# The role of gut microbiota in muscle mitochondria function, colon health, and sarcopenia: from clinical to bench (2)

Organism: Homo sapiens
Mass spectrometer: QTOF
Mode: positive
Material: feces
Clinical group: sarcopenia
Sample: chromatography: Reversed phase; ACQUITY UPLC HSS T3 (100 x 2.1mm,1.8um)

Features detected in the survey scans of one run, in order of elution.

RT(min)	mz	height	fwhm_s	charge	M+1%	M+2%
0.19	159.0	2.9e2	4	-	-	-
0.43	159.0	3.7e2	20	-	-	-
0.50	130.2	3.6e2	11	-	-	-
0.60	925.0	2.8e2	2	-	-	-
0.68	188.2	2.2e3	2	-	-	-
0.68	369.9	4.0e2	2	-	-	-
0.69	263.0	1.8e3	2	-	-	-
0.69	421.0	1.7e3	2	-	-	-
0.69	327.9	1.2e3	2	-	-	-
0.69	285.9	8.4e2	2	-	-	-
0.69	507.0	8.3e2	2	-	-	-
0.69	267.1	7.8e2	2	-	-	-
0.69	139.9	7.5e2	4	-	-	-
0.69	436.9	6.3e2	2	-	-	-
0.69	503.0	6.1e2	2	-	-	-
0.69	265.0	3.9e2	2	-	-	-
0.70	600.9	1.5e3	2	-	-	-
0.70	294.9	1.4e3	3	-	-	-
0.70	518.9	1.1e3	2	-	-	-
0.70	447.0	8.1e2	3	-	-	-
0.70	534.9	7.0e2	2	-	-	-
0.70	605.0	7.0e2	2	-	-	-
0.70	207.1	6.2e2	3	-	-	-
0.70	520.9	5.2e2	2	-	-	-
0.70	345.0	5.1e2	2	-	-	-
0.70	632.9	5.1e2	2	-	-	-
0.71	392.9	2.3e3	3	-	-	-
0.71	618.9	2.1e3	2	-	-	-
0.71	474.9	2.1e3	2	-	-	-
0.71	458.9	1.6e3	2	-	-	-
0.71	365.0	1.6e3	3	-	-	-
0.71	234.9	1.2e3	2	-	-	-
0.71	703.0	1.0e3	2	-	-	-
0.71	138.9	9.4e2	2	-	-	-
0.71	556.9	8.3e2	2	-	-	-
0.71	316.9	8.0e2	2	-	-	-
0.71	476.9	7.9e2	2	-	-	-
0.71	218.9	7.5e2	3	-	-	-
0.71	381.0	6.0e2	5	-	-	-
0.71	460.9	5.1e2	2	-	-	-
0.71	394.9	4.6e2	2	-	-	-
0.72	465.0	1.2e3	2	-	-	-
0.72	332.9	1.0e3	2	-	-	-
0.72	545.0	5.5e2	2	-	-	-
0.72	549.1	4.9e2	2	-	-	-
0.72	367.0	4.7e2	3	-	-	-
0.73	227.1	1.0e3	2	-	-	-
0.73	369.1	4.5e2	3	-	-	-
0.74	189.2	9.4e2	5	-	-	-
0.74	112.9	7.8e2	3	-	-	-
0.74	129.1	7.7e2	2	-	-	-
0.78	226.1	4.8e2	3	-	-	-
0.78	69.1	3.5e2	3	-	-	-
0.78	392.9	1.7e3	2	-	-	-
0.78	378.9	1.6e3	2	-	-	-
0.78	361.0	4.9e2	2	-	-	-
0.78	383.1	3.6e2	2	-	-	-
0.79	136.9	1.7e3	3	-	-	-
0.80	424.1	7.6e2	2	-	-	-
0.81	276.3	2.1e3	2	-	-	-
0.81	225.2	1.9e3	3	-	-	-
0.81	198.1	1.8e3	2	-	-	-
0.81	74.1	8.9e2	3	-	-	-
0.81	107.1	3.4e2	2	-	-	-
0.82	313.2	2.0e3	2	-	-	-
0.82	187.1	9.1e2	4	-	-	-
0.82	78.0	5.7e2	3	-	-	-
0.82	116.1	5.6e2	2	-	-	-
0.82	268.1	4.3e2	4	-	-	-
0.83	154.1	2.0e3	4	-	-	-
0.83	123.1	1.8e3	3	-	-	-
0.83	213.1	8.7e2	4	-	-	-
0.83	108.1	8.0e2	3	-	-	-
0.83	153.1	7.7e2	3	-	-	-
0.83	141.0	7.5e2	3	-	-	-
0.83	263.2	6.5e2	2	-	-	-
0.83	109.1	5.7e2	4	-	-	-
0.83	152.1	4.1e2	2	-	-	-
0.83	265.1	3.2e2	3	-	-	-
0.83	116.1	2.3e3	2	-	-	-
0.83	87.0	2.1e3	2	-	-	-
0.83	138.1	1.8e3	2	-	-	-
0.83	70.1	1.8e3	2	-	-	-
0.83	277.2	1.7e3	2	-	-	-
0.83	100.1	1.1e3	3	-	-	-
0.83	110.1	1.0e3	2	-	-	-
0.83	124.0	9.0e2	2	-	-	-
0.83	137.1	8.7e2	2	-	-	-
0.83	190.1	8.3e2	2	-	-	-
0.83	141.1	7.6e2	2	-	-	-
0.83	261.2	6.6e2	2	-	-	-
0.83	175.1	6.2e2	3	-	-	-
0.84	230.1	2.0e3	2	-	-	-
0.84	246.1	2.0e3	3	-	-	-
0.84	203.1	1.6e3	2	-	-	-
0.84	155.1	1.5e3	2	-	-	-
0.84	139.0	1.5e3	2	-	-	-
0.84	55.1	1.4e3	2	-	-	-
0.84	303.2	1.1e3	1	-	-	-
0.84	84.0	8.8e2	3	-	-	-
